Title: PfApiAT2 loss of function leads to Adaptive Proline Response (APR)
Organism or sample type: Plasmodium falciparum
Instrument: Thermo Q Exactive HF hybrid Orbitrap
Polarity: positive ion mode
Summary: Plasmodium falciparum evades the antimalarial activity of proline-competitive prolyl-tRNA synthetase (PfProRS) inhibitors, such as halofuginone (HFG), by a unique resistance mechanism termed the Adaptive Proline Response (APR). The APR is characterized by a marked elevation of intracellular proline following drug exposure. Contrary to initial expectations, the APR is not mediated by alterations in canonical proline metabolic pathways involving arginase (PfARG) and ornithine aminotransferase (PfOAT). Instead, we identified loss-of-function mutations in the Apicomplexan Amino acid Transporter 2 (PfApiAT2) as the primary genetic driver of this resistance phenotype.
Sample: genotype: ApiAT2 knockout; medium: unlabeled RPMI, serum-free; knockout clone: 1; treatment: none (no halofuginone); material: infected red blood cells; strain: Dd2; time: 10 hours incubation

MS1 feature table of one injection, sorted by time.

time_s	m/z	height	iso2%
165	199.060	4.0e5	-
167	193.143	3.0e5	-
167	113.035	5.2e5	-
167	188.228	2.7e5	-
167	130.159	8.3e5	-
168	108.081	9.3e5	-
168	127.050	8.8e5	-
168	309.226	7.1e5	-
168	192.051	6.9e5	-
169	267.097	3.5e5	-
169	666.131	3.8e5	-
170	74.463	3.5e5	-
171	697.209	1.2e6	39
171	72.460	3.4e5	-
171	676.131	3.1e5	-
172	118.065	5.7e5	-
172	74.352	1.5e6	-
172	650.157	6.4e5	-
172	74.351	5.4e5	-
174	72.460	4.2e5	-
174	74.352	1.6e6	-
174	74.463	5.4e5	-
174	74.351	5.2e5	-
174	74.574	4.2e5	-
176	74.096	4.2e5	-
178	616.135	6.0e5	-
178	74.463	5.3e5	-
178	74.096	3.8e5	-
179	657.202	6.3e5	-
179	108.081	4.8e5	-
179	74.352	1.5e6	-
179	616.123	6.3e5	-
180	667.183	2.0e6	-
180	74.463	5.5e5	-
180	74.574	4.2e5	-
180	665.168	3.3e5	-
180	123.081	3.2e5	-
180	684.141	3.0e5	-
180	656.156	2.8e5	-
181	633.174	7.7e5	-
181	108.081	4.6e5	-
184	74.352	1.4e6	-
184	74.096	4.7e5	-
185	108.081	7.2e5	-
187	74.096	6.1e5	-
187	74.352	1.3e6	-
187	74.463	4.4e5	-
187	74.574	3.1e5	-
187	632.170	1.8e6	-
187	668.146	1.2e6	-
187	674.133	9.2e5	-
187	616.217	3.2e5	-
188	685.173	6.2e5	-
188	670.149	2.8e5	-
188	675.136	4.1e5	-
189	667.139	1.1e6	-
189	72.460	2.9e5	-
189	108.081	8.4e5	-
189	113.035	6.5e5	-
189	631.161	3.2e5	-
190	705.136	3.1e5	-
190	127.050	2.8e5	-
190	651.143	2.3e6	-
190	108.081	9.4e5	-
190	650.135	6.6e5	-
190	676.131	3.4e5	-
190	120.045	3.0e5	-
190	686.176	2.6e5	-
191	666.130	4.6e5	-
191	113.035	1.1e6	-
191	267.097	4.3e5	-
192	703.139	4.7e5	-
192	686.113	3.1e5	-
193	130.159	8.1e5	-
193	74.096	8.0e5	-
194	355.063	2.9e6	4
194	186.230	2.7e5	-
194	192.051	1.5e6	-
195	74.096	8.3e5	-
196	97.040	2.9e5	-
196	108.081	1.3e6	-
196	118.065	5.6e5	-
197	123.081	3.1e5	-
197	220.118	5.7e5	-
197	108.081	1.4e6	-
197	186.213	3.2e5	-
199	338.341	7.5e5	-
199	152.070	5.2e5	-
199	212.164	4.9e5	-
199	113.035	2.4e6	-
200	108.081	1.5e6	-
200	130.159	1.1e6	-
200	186.213	3.3e5	-
200	245.076	3.0e5	-
200	74.096	1.0e6	-
201	130.159	1.2e6	-
202	347.123	1.7e6	-
203	170.081	5.4e5	-
203	123.081	3.4e5	-
203	348.126	3.0e5	-
203	114.092	5.8e5	-
204	74.096	9.3e5	-
205	118.065	5.8e5	-
206	186.213	3.6e5	-
206	108.081	1.7e6	-
206	144.065	4.5e5	-
207	685.173	7.6e5	-
207	152.070	5.1e5	-
208	686.176	3.5e5	-
209	108.081	1.8e6	-
209	144.065	5.8e5	-
209	186.228	2.8e5	-
210	186.230	3.4e5	-
210	687.170	2.7e5	-
211	124.087	2.4e6	-
211	108.081	1.8e6	-
211	114.092	1.5e6	-
211	208.064	1.1e6	-
212	186.213	4.8e5	-
212	250.987	1.9e6	-
212	123.081	3.9e5	-
213	118.065	5.9e5	-
213	80.049	1.2e6	-
213	74.096	8.8e5	-
214	186.232	3.2e5	-
215	186.230	3.4e5	-
215	114.092	1.3e6	-
215	74.096	8.6e5	-
216	108.081	1.7e6	-
217	163.133	1.2e6	-
217	74.096	9.0e5	-
217	186.213	4.9e5	-
217	138.055	3.1e5	-
218	124.087	1.8e6	-
219	81.053	5.4e5	-
219	143.081	2.8e5	-
219	124.087	2.1e6	-
219	274.176	5.9e5	-
219	186.230	4.3e5	-
220	186.214	5.1e5	-
220	731.179	1.6e6	37
220	678.175	2.8e6	-
221	74.096	9.4e5	-
222	114.092	8.5e5	-
222	118.065	6.6e5	-
222	214.081	2.6e5	-
222	124.087	2.8e6	-
222	163.133	1.2e6	-
222	680.181	3.5e5	-
222	187.218	2.5e5	-
223	714.152	3.7e5	42
223	108.081	1.9e6	-
223	124.039	5.7e5	-
225	81.053	6.4e5	-
225	187.218	2.8e5	-
225	124.039	8.4e5	-
226	186.213	5.9e5	-
227	265.003	6.9e5	-
227	170.081	9.9e5	-
227	124.039	9.9e5	-
228	108.081	2.2e6	-
228	74.096	8.9e5	-
229	108.081	2.2e6	-
231	187.218	3.8e5	-
232	74.096	9.4e5	-
232	89.060	2.8e5	-
232	347.123	5.8e5	-
233	186.213	6.7e5	-
233	108.081	2.4e6	-
233	80.049	1.8e6	-
233	80.948	3.3e5	-
234	74.096	9.9e5	-
234	187.218	3.6e5	-
234	163.133	1.3e6	-
235	187.218	3.6e5	-
236	700.172	5.0e5	-
237	662.202	3.1e5	-
237	80.049	8.0e5	-
238	187.218	3.8e5	-
238	151.096	1.5e6	-
238	186.213	8.8e5	-
238	230.088	4.8e5	-
238	699.164	3.4e5	-
238	717.199	1.7e6	39
238	194.067	9.8e5	-
239	654.130	4.6e5	-
240	74.096	9.5e5	-
240	89.060	3.1e5	-
241	619.158	3.5e5	-
241	214.081	2.7e5	-
241	214.079	2.8e5	-
241	121.040	8.1e5	-
242	618.154	8.2e5	-
243	121.040	1.2e6	-
243	187.218	3.9e5	-
243	74.096	1.0e6	-
243	187.218	4.3e5	-
244	669.179	1.8e6	30
244	652.152	6.2e5	-
244	614.179	3.9e5	-
244	338.341	4.5e5	-
245	186.214	9.8e5	-
246	108.081	2.9e6	-
247	121.040	1.9e6	-
248	121.040	1.9e6	-
248	186.214	9.1e5	-
248	108.081	3.1e6	-
248	139.050	2.1e6	-
248	187.218	4.7e5	-
249	186.228	7.6e5	-
250	74.096	1.1e6	-
250	651.144	6.6e5	-
250	104.107	2.6e5	-
250	187.218	4.8e5	-
251	214.180	3.4e5	-
251	109.084	2.9e5	-
251	118.065	7.5e5	-
252	187.218	4.7e5	-
252	186.213	1.0e6	-
254	650.181	5.2e5	-
255	187.218	5.6e5	-
255	669.179	1.9e6	29
255	186.213	1.2e6	-
255	652.151	8.9e5	-
255	614.180	3.9e5	-
255	654.149	2.8e5	-
256	74.096	1.1e6	-
257	131.162	7.1e5	-
257	187.218	5.7e5	-
258	83.576	3.4e5	-
258	136.062	2.6e5	-
259	80.948	4.4e5	-
259	133.086	2.8e5	-
259	298.096	2.5e6	-
259	74.096	1.5e6	-
259	186.214	1.2e6	-
260	187.218	6.9e5	-
260	86.096	3.6e5	-
260	186.213	1.3e6	-
261	214.100	2.8e5	-
261	125.090	2.6e5	-
261	652.151	8.3e5	-
261	614.179	5.8e5	-
261	672.180	2.6e5	-
262	669.179	2.1e6	33
262	651.144	6.8e5	-
262	217.104	5.9e5	-
262	339.117	3.2e5	-
262	654.149	2.8e5	-
262	697.209	2.6e5	-
263	187.218	5.9e5	-
263	339.288	4.4e5	-
263	196.126	4.0e5	-
263	80.948	4.8e5	-
263	74.096	1.4e6	-
263	133.086	2.7e5	-
264	353.047	3.3e5	-
264	214.099	2.6e5	-
266	339.288	7.4e5	-
266	577.517	3.0e5	-
266	187.218	6.8e5	-
266	214.100	2.8e5	-
267	83.576	4.2e5	-
267	74.096	1.6e6	-
267	186.208	3.6e5	-
267	639.573	2.9e5	-
268	104.107	3.2e5	-
268	184.073	3.0e5	-
268	550.628	3.0e5	-
268	86.095	3.8e5	-
269	338.341	1.7e6	-
269	74.096	1.5e6	-
269	339.288	7.0e5	-
269	638.570	5.7e5	-
269	520.508	5.1e5	-
269	612.554	4.7e5	-
269	760.582	4.7e5	-
269	313.273	4.7e5	-
269	636.554	3.8e5	-
269	660.555	2.7e5	-
269	640.585	2.6e5	-
269	186.238	2.8e5	-
269	158.096	2.6e5	-
270	186.213	1.8e6	-
270	215.089	2.7e5	-
270	249.184	2.6e5	-
270	187.218	9.2e5	-
271	104.107	2.6e5	-
271	338.340	7.8e5	-
271	669.179	3.5e5	-
271	187.218	8.4e5	-
271	284.346	2.9e5	-
272	83.576	6.0e5	-
272	187.218	8.1e5	-
272	160.022	3.3e5	-
273	186.214	2.3e6	-
273	186.228	1.8e6	-
273	80.948	5.0e5	-
273	216.096	2.5e5	-
274	141.000	1.9e6	-
274	159.030	5.2e5	-
274	284.346	3.1e5	-
274	83.576	6.7e5	-
274	330.086	3.2e5	-
274	139.050	1.6e6	-
274	130.050	8.7e5	-
274	83.060	4.4e5	-
275	669.178	3.7e5	-
275	214.079	3.3e5	-
275	86.096	4.9e5	-
275	760.582	3.9e5	-
275	170.154	3.2e5	-
276	74.096	1.6e6	-
276	186.238	3.8e5	-
276	186.192	2.8e5	-
276	713.065	2.7e5	-
276	186.214	2.1e6	-
276	186.233	9.4e5	-
276	190.071	6.1e5	-
276	220.081	5.0e5	-
276	601.518	4.3e5	-
276	599.502	2.9e5	-
276	334.348	2.7e5	-
277	187.218	1.1e6	-
277	313.273	2.6e5	-
278	74.096	1.6e6	-
278	186.213	2.4e6	-
278	362.341	6.5e5	-
278	338.341	1.0e6	-
278	83.576	8.1e5	-
278	339.288	3.2e5	-
278	409.409	7.4e5	-
278	332.330	4.4e5	-
278	603.533	3.6e5	-
278	298.346	2.8e5	-
280	187.218	1.2e6	-
280	83.576	1.2e6	-
280	118.065	1.1e6	-
280	186.207	7.2e5	-
280	340.046	6.8e5	-
280	270.315	4.8e5	-
280	83.827	3.3e5	-
280	333.618	2.7e5	-
280	304.299	2.7e5	-
280	407.412	1.8e6	-
280	335.008	3.4e5	-
281	182.081	3.2e5	-
281	215.088	3.6e5	-
281	214.078	2.9e5	-
281	408.415	5.0e5	-
282	350.305	7.0e5	-
282	128.143	4.9e5	-
282	230.247	4.4e5	-
282	200.237	3.6e5	-
282	212.074	3.5e5	-
282	359.305	2.9e5	-
282	286.273	2.8e5	-
283	142.159	3.7e5	-
283	348.289	1.6e6	-
283	186.512	4.0e5	-
283	184.206	3.7e5	-
283	330.300	8.7e5	-
283	74.024	8.1e5	-
283	185.934	4.1e5	-
283	368.424	4.0e5	-
283	86.096	6.4e5	-
284	187.218	1.5e6	-
284	262.180	2.8e5	-
284	131.162	2.3e6	-
284	331.303	2.7e5	-
284	312.362	3.6e5	-
285	74.024	1.6e6	-
285	244.263	8.6e5	-
285	218.211	4.5e5	-
286	177.043	3.8e5	-
286	377.145	8.6e5	-
286	214.100	2.8e5	-
286	335.313	2.7e6	-
286	135.048	2.3e6	-
286	230.140	1.5e6	-
286	144.982	1.1e6	50
286	338.341	1.0e6	-
286	616.175	9.0e5	10
286	338.050	7.8e5	-
286	446.053	6.1e5	-
286	340.047	6.0e5	-
286	444.056	5.7e5	-
286	134.050	4.3e5	-
286	336.052	4.2e5	-
286	669.178	3.9e5	-
286	448.050	3.8e5	-
286	71.081	3.5e5	-
286	255.028	3.2e5	-
286	342.043	3.2e5	-
286	711.068	3.1e5	-
286	499.056	3.0e5	-
286	501.053	2.9e5	-
286	715.062	2.7e5	-
286	104.107	2.6e5	-
286	214.079	3.0e5	-
